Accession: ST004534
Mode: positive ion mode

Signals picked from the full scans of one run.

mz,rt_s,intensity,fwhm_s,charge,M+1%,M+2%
586.539,59,8.2e5,9,-,-,-
560.302,59,4.2e5,9,-,-,-
577.580,59,3.6e5,9,-,-,-
551.559,59,2.6e5,9,-,-,-
558.406,59,2.1e5,9,-,-,-
579.439,59,1.9e5,9,-,-,-
561.558,59,1.2e5,8,-,-,-
572.475,60,3.4e6,9,-,-,-
560.520,60,2.3e6,9,1,25,7
593.456,60,1.4e6,9,1,41,-
588.469,60,9.6e5,9,-,-,-
589.517,60,7.9e5,9,1,40,-
557.457,60,2.7e5,6,-,-,-
577.370,60,2.6e5,9,-,-,-
594.601,60,1.9e5,9,-,-,-
555.439,60,1.6e5,9,-,-,-
583.434,60,1.3e5,8,-,-,-
565.425,60,1.1e5,9,-,-,-
553.335,60,8.6e5,9,-,-,-
550.628,60,4.5e5,9,1,50,-
585.486,60,4.4e5,9,1,40,-
588.375,60,4.0e5,9,-,-,-
568.566,60,2.8e5,9,-,-,-
587.548,61,4.7e6,9,1,36,8
589.480,61,2.3e6,9,-,-,-
580.537,61,2.0e6,9,1,25,-
572.344,61,1.5e6,9,-,-,-
569.456,61,1.3e6,9,-,-,-
564.506,61,1.2e6,9,-,-,-
594.325,61,7.4e5,9,-,-,-
552.373,61,7.2e5,9,1,37,-
559.293,61,3.2e5,9,-,-,-
563.537,61,2.7e5,9,-,-,-
591.257,61,2.5e5,9,-,-,-
591.443,61,1.9e5,9,-,-,-
551.447,61,1.7e5,5,-,-,-
569.483,61,1.6e5,9,-,-,-
565.478,61,1.6e5,9,-,-,-
594.506,61,1.5e5,9,-,-,-
581.419,61,1.2e5,5,-,-,-
619.524,63,5.5e6,9,-,-,-
629.352,63,1.5e6,9,-,-,-
624.628,63,9.6e5,9,-,-,-
646.543,63,8.3e5,9,-,-,-
635.494,63,6.2e5,9,-,-,-
648.579,63,5.6e5,9,-,-,-
613.514,63,4.2e5,9,-,-,-
611.356,63,3.6e5,9,-,-,-
615.531,63,3.3e5,9,-,-,-
609.527,63,2.9e5,9,-,-,-
619.286,63,1.8e5,9,-,-,-
606.616,63,1.6e5,9,-,-,-
646.611,63,1.4e5,4,-,-,-
618.617,64,6.7e5,9,-,-,-
626.449,64,6.6e5,9,-,-,-
617.543,64,6.0e5,6,-,-,-
634.514,64,4.4e5,9,-,-,-
610.400,64,3.3e5,9,-,-,-
636.555,64,1.9e5,9,-,-,-
641.543,64,1.6e5,9,-,-,-
637.513,64,1.4e5,6,-,-,-
624.395,64,1.4e5,3,-,-,-
635.413,64,1.3e5,5,-,-,-
631.326,64,1.1e5,6,-,-,-
601.448,65,1.5e6,9,1,43,-
610.540,65,9.9e5,9,-,-,-
606.479,65,6.9e5,9,-,-,-
634.644,65,2.1e5,9,-,-,-
608.443,65,2.0e5,4,-,-,-
642.565,65,1.9e5,9,-,-,-
643.562,65,1.7e5,9,-,-,-
607.523,65,1.5e5,3,-,-,-
648.462,65,1.5e5,9,-,-,-
645.470,65,6.1e5,9,1,49,-
621.397,65,2.5e5,9,-,-,-
634.542,65,2.1e5,9,-,-,-
636.629,65,1.9e5,9,-,-,-
641.476,65,1.8e5,6,-,-,-
639.530,65,1.7e5,9,-,-,-
627.281,65,1.4e5,4,-,-,-
618.584,65,1.2e5,9,-,-,-
609.399,66,1.9e6,9,-,-,-
612.503,66,6.8e5,9,-,-,-
617.455,66,4.3e5,4,-,-,-
625.631,66,4.3e5,9,-,-,-
627.570,66,2.0e5,9,-,-,-
647.458,66,2.0e5,9,-,-,-
610.453,67,2.6e6,9,-,-,-
605.475,67,1.6e6,9,-,-,-
608.471,67,1.4e6,9,-,-,-
639.496,67,1.1e6,9,-,-,-
608.569,67,5.9e5,9,1,17,-
626.366,67,5.1e5,9,-,-,-
641.588,67,3.9e5,9,-,-,-
607.327,67,3.6e5,9,-,-,-
619.621,67,2.8e5,9,-,-,-
648.496,67,2.5e5,9,-,-,-
640.534,67,2.2e5,9,-,-,-
619.882,67,1.9e5,9,-,-,-
621.578,67,1.9e5,9,-,-,-
613.438,67,1.2e5,5,-,-,-
632.495,67,6.3e5,9,-,-,-
622.489,67,6.1e5,9,-,-,-
617.580,67,3.6e5,9,-,-,-
628.498,67,1.8e5,8,-,-,-
616.533,67,1.8e5,8,-,-,-
620.843,67,1.5e5,9,-,-,-
622.841,67,1.4e5,6,-,-,-
642.872,67,1.1e5,9,-,-,-
628.545,68,9.4e5,9,-,-,-
644.529,68,4.4e5,9,-,-,-
643.491,68,1.8e5,9,-,-,-
645.442,68,1.7e5,9,-,-,-
618.446,68,1.6e5,8,-,-,-
619.312,68,1.4e5,4,-,-,-
633.636,69,6.3e5,9,-,-,-
642.513,69,4.0e5,9,-,-,-
606.515,69,4.0e5,9,-,-,-
626.572,69,3.7e5,9,-,-,-
620.376,69,3.0e5,9,-,-,-
623.625,69,2.1e5,9,-,-,-
614.621,69,1.8e5,9,-,-,-
611.573,69,1.7e5,6,-,-,-
614.515,69,1.5e5,9,-,-,-
632.529,70,3.2e5,9,-,-,-
633.111,70,2.5e5,9,-,-,-
618.549,70,2.1e5,6,-,-,-
630.512,70,1.7e5,9,-,-,-
648.838,70,1.4e5,9,-,-,-
604.464,70,8.3e5,9,-,-,-
604.599,70,5.9e5,9,1,34,-
647.491,70,2.4e5,4,-,-,-
605.422,70,2.1e5,4,-,-,-
637.305,70,1.9e5,8,-,-,-
622.540,70,1.4e5,9,-,-,-
633.579,71,5.3e5,9,1,43,-
617.445,71,4.2e5,9,-,-,-
635.283,71,3.2e5,9,-,-,-
624.433,71,3.2e5,9,-,-,-
636.466,71,1.7e5,9,-,-,-
614.179,71,1.7e5,9,-,-,-
685.372,73,2.0e5,6,-,-,-
672.526,73,1.8e5,9,-,-,-
669.475,73,1.7e5,9,-,-,-
674.588,74,3.5e5,9,-,-,-
675.598,74,2.8e5,9,-,-,-
655.566,74,1.7e5,9,-,-,-
671.313,75,2.1e5,9,-,-,-
689.448,75,1.5e5,8,-,-,-
655.302,75,3.2e5,9,1,49,-
673.537,75,2.0e5,9,-,-,-
670.411,75,1.2e5,9,-,-,-
663.514,76,4.1e5,9,-,-,-
660.526,76,3.9e5,9,-,-,-
664.381,76,2.7e5,9,-,-,-
670.608,76,2.4e5,9,-,-,-
658.611,76,2.3e5,9,-,-,-
663.543,76,2.1e5,9,-,-,-
673.500,76,2.0e5,9,-,-,-
698.508,77,4.3e5,9,-,-,-
699.407,77,1.8e5,9,-,-,-
685.615,77,1.7e5,6,-,-,-
666.458,77,1.0e6,9,-,-,-
650.334,77,9.1e5,9,-,-,-
685.204,77,6.4e5,9,-,-,-
665.532,77,2.9e5,9,-,-,-
677.459,77,2.8e5,9,-,-,-
685.357,77,2.8e5,6,-,-,-
650.651,77,2.3e5,9,-,-,-
654.478,77,2.3e5,9,-,-,-
651.533,77,2.2e5,9,-,-,-
653.548,77,1.3e5,8,-,-,-
687.441,78,5.2e6,9,-,-,-
694.564,78,5.9e5,9,1,28,-
672.624,78,4.6e5,9,1,50,-
678.541,78,3.6e5,9,-,-,-
683.537,78,3.4e5,9,-,-,-
664.572,78,2.0e5,9,-,-,-
698.478,78,2.0e5,9,-,-,-
671.412,78,1.5e5,9,-,-,-
663.354,78,1.4e5,9,-,-,-
661.538,79,1.6e6,9,1,39,-
659.522,79,8.2e5,9,-,-,-
663.377,79,4.4e5,9,-,-,-
655.491,79,4.2e5,9,-,-,-
685.266,79,4.1e5,9,1,41,-
658.510,79,3.7e5,9,-,-,-
655.380,79,3.7e5,9,1,37,-
677.528,79,2.9e5,9,-,-,-
654.566,79,2.5e5,9,-,-,-
672.533,79,2.0e5,9,-,-,-
678.509,79,1.8e5,9,-,-,-
676.601,79,1.5e5,6,-,-,-
663.628,79,1.5e5,7,-,-,-
661.331,80,2.2e6,9,1,38,-
675.543,80,2.1e6,9,1,23,-
680.478,80,1.0e6,9,-,-,-
684.202,80,9.6e5,9,-,-,-
686.202,80,4.8e5,9,1,51,-
663.392,80,3.4e5,4,-,-,-
651.337,80,2.5e5,9,-,-,-
678.475,80,1.8e5,9,-,-,-
650.519,80,1.3e5,4,-,-,-
685.552,80,6.2e6,9,-,-,-
689.557,80,3.7e6,9,-,-,-
666.618,80,1.7e6,9,1,49,-
681.480,80,1.1e6,9,-,-,-
694.493,80,5.7e5,9,1,54,-
690.540,80,5.1e5,9,1,59,-
669.557,80,5.0e5,9,1,60,-
682.596,80,4.3e5,9,1,57,-
652.467,80,3.5e5,9,-,-,-
656.467,80,2.1e5,9,-,-,-
677.361,80,1.4e5,7,-,-,-
699.475,80,1.1e5,4,-,-,-
667.489,81,1.1e6,9,1,33,-
683.269,81,8.5e5,9,-,-,-
656.582,81,7.4e5,9,1,54,-
663.528,81,5.7e5,9,-,-,-
653.475,81,4.2e5,9,-,-,-
656.529,81,3.7e5,9,1,41,-
663.570,81,3.5e5,9,-,-,-
699.513,81,2.5e5,9,-,-,-
656.495,81,2.3e5,9,-,-,-
652.599,81,1.9e5,9,-,-,-
670.480,81,1.4e5,9,-,-,-
666.310,81,1.0e5,4,-,-,-
707.409,83,5.9e5,9,-,-,-
731.663,83,4.6e5,9,-,-,-
744.453,84,5.3e5,9,-,-,-
722.550,84,4.0e5,9,-,-,-
705.585,85,7.9e6,9,-,-,-
723.385,85,2.5e5,4,-,-,-
736.643,85,2.4e5,9,-,-,-
746.240,85,1.9e5,5,-,-,-
707.540,85,1.1e6,9,-,-,-
722.476,85,9.4e5,9,-,-,-
728.518,85,8.1e5,9,-,-,-
741.392,85,5.6e5,9,-,-,-
739.543,85,2.6e5,4,-,-,-
746.329,85,2.5e5,6,-,-,-
736.608,85,2.3e5,9,-,-,-
709.548,85,2.1e5,9,-,-,-
719.537,86,1.1e6,9,-,-,-
729.596,86,5.2e5,9,-,-,-
712.526,86,4.8e5,9,-,-,-
708.615,86,2.1e5,7,-,-,-
701.552,87,2.5e6,9,-,-,-
743.451,87,2.3e6,9,-,-,-
715.544,87,1.1e6,9,-,-,-
733.616,87,9.2e5,9,-,-,-
723.553,87,3.3e5,9,-,-,-
711.631,87,3.2e5,9,-,-,-
737.489,87,2.9e5,9,-,-,-
721.353,87,2.4e5,8,-,-,-
746.571,87,4.2e5,7,-,-,-
717.521,87,3.6e5,6,-,-,-
703.655,87,3.5e5,9,-,-,-
734.096,87,2.8e5,9,-,-,-
730.537,87,2.7e5,7,-,-,-
736.403,87,2.6e5,9,-,-,-
705.252,87,1.6e5,3,-,-,-
748.583,88,2.4e6,9,-,-,-
724.524,88,4.7e5,9,-,-,-
717.555,88,3.9e5,9,-,-,-
742.482,88,3.3e5,9,-,-,-
742.404,88,1.6e5,9,-,-,-
701.408,89,1.4e7,9,1,49,17
743.576,89,5.9e6,9,-,-,-
728.558,89,1.4e6,9,1,40,-
745.499,89,1.2e6,9,-,-,-
709.510,89,9.5e5,9,-,-,-
723.487,89,8.2e5,9,-,-,-
748.291,89,4.8e5,9,-,-,-
711.573,89,4.3e5,9,-,-,-
710.628,89,4.3e5,9,-,-,-
740.434,89,3.8e5,9,1,66,-
713.531,89,3.1e5,9,-,-,-
724.602,89,2.5e5,9,-,-,-
734.568,90,3.9e7,9,-,-,-
744.588,90,8.1e6,9,1,46,-
736.575,90,4.2e6,9,-,-,-
706.576,90,4.2e6,9,-,-,-
717.592,90,2.6e6,9,-,-,-
733.555,90,1.1e6,9,-,-,-
739.581,90,7.4e5,9,-,-,-
740.675,90,5.1e5,9,-,-,-
712.643,90,4.0e5,9,-,-,-
719.409,90,3.8e5,9,-,-,-
720.589,90,4.6e7,9,1,46,11
718.573,90,1.8e7,9,1,47,-
746.604,90,1.4e7,9,1,46,26
725.556,90,1.3e7,9,-,-,-
732.607,90,3.6e6,9,-,-,-
749.507,90,2.6e6,9,-,-,-
727.566,90,1.4e6,9,-,-,-
711.539,90,1.1e6,9,-,-,-
729.522,90,3.8e5,9,-,-,-
708.543,90,3.3e5,9,-,-,-
714.573,90,2.8e5,9,-,-,-
748.542,91,1.7e7,9,1,41,-
746.285,91,9.1e6,9,-,-,-
726.511,91,2.8e6,9,1,25,-
738.659,91,4.5e5,9,-,-,-
747.386,91,4.1e5,9,-,-,-
722.511,91,4.0e5,5,-,-,-
743.485,91,3.5e5,9,-,-,-
709.450,91,3.0e5,9,-,-,-
708.412,91,2.7e5,9,-,-,-
776.323,93,5.5e6,9,-,-,-
796.735,93,2.7e6,9,-,-,-
793.633,93,2.2e6,9,-,-,-
791.693,93,1.7e6,9,-,-,-
799.545,93,1.1e6,9,-,-,-
759.388,93,7.6e5,9,-,-,-
767.444,94,1.3e6,9,-,-,-
769.497,94,1.1e6,9,-,-,-
795.509,94,9.4e5,9,-,-,-
796.522,95,2.1e6,9,-,-,-
769.631,95,1.7e6,9,-,-,-
789.676,95,1.3e6,9,-,-,-
759.636,96,5.2e6,9,-,-,-
766.569,96,3.7e6,9,-,-,-
767.575,96,3.3e6,9,-,-,-
771.645,96,3.1e6,9,-,-,-
766.690,96,2.1e6,9,1,47,-
798.595,96,1.3e6,9,-,-,-
756.586,96,9.5e5,5,1,70,-
768.447,96,8.3e5,9,-,-,-
770.503,96,6.7e5,7,-,-,-
760.302,96,5.7e5,7,-,-,-
776.617,97,6.6e6,9,-,-,-
794.722,97,4.2e6,9,-,-,-
750.510,97,2.4e6,9,1,50,-
770.564,97,1.8e6,9,-,-,-
797.528,97,1.1e6,9,-,-,-
794.599,97,1.1e6,9,-,-,-
781.590,97,4.3e5,6,-,-,-
789.616,97,1.0e7,9,-,-,-
795.649,97,4.8e6,9,-,-,-
775.601,97,8.0e5,9,-,-,-
751.588,97,5.8e5,5,-,-,-
791.633,98,4.2e6,9,-,-,-
797.663,98,4.2e6,9,-,-,-
791.342,98,2.2e6,9,1,33,-
772.616,98,1.6e6,9,-,-,-
794.636,98,1.1e6,9,-,-,-
754.595,98,1.1e6,8,-,-,-
787.667,99,5.8e6,9,1,65,-
754.448,99,1.6e6,9,-,-,-
781.626,99,1.4e6,9,-,-,-
756.449,99,1.2e6,9,-,-,-
750.626,99,7.3e5,9,-,-,-
761.648,99,6.5e5,9,-,-,-
762.600,100,2.2e8,9,1,47,12
786.599,100,1.5e8,9,1,49,-
774.316,100,8.5e7,9,-,-,-
758.569,100,6.7e7,9,1,48,-
760.582,100,2.7e7,9,1,40,-
780.550,100,1.9e7,9,-,-,-
771.514,100,1.7e7,9,-,-,-
769.591,100,4.2e6,9,-,-,-
750.549,100,4.0e6,9,1,16,-
777.621,100,3.1e6,9,-,-,-
773.524,100,2.9e6,9,-,-,-
792.705,100,2.4e6,9,1,54,-
795.722,100,2.3e6,9,-,-,-
794.499,100,1.9e6,9,-,-,-
796.613,100,1.2e6,9,-,-,-
775.272,100,6.3e5,8,-,-,-
782.566,100,1.2e7,9,1,48,-
757.555,100,8.4e6,9,-,-,-
770.602,100,4.9e6,9,-,-,-
764.431,100,3.2e6,9,1,54,-
785.652,100,2.7e6,9,-,-,-
768.705,100,1.9e6,9,1,54,-
767.482,100,7.8e5,9,-,-,-
776.431,101,3.3e6,9,-,-,-
790.690,101,3.2e6,9,-,-,-
755.445,101,2.7e6,9,-,-,-
774.663,101,2.1e6,9,-,-,-
767.615,101,2.0e6,9,-,-,-
766.610,101,1.0e6,9,-,-,-
791.578,101,9.9e5,9,-,-,-
843.728,103,3.3e6,9,-,-,-
840.656,103,2.6e6,9,-,-,-
821.739,104,7.0e6,9,-,-,-
845.621,104,1.2e6,9,-,-,-
846.279,104,1.2e6,9,-,-,-
832.694,104,9.4e5,9,-,-,-
814.273,104,3.1e5,6,-,-,-
839.709,105,3.4e6,9,-,-,-
838.655,105,1.8e6,9,-,-,-
833.623,105,1.8e6,9,-,-,-
817.666,105,1.2e6,9,-,-,-
818.595,105,9.4e5,9,-,-,-
807.608,105,6.0e5,9,-,-,-
801.689,105,1.1e7,9,-,-,-
819.609,105,4.6e6,9,-,-,-
835.669,105,3.5e6,9,1,60,-
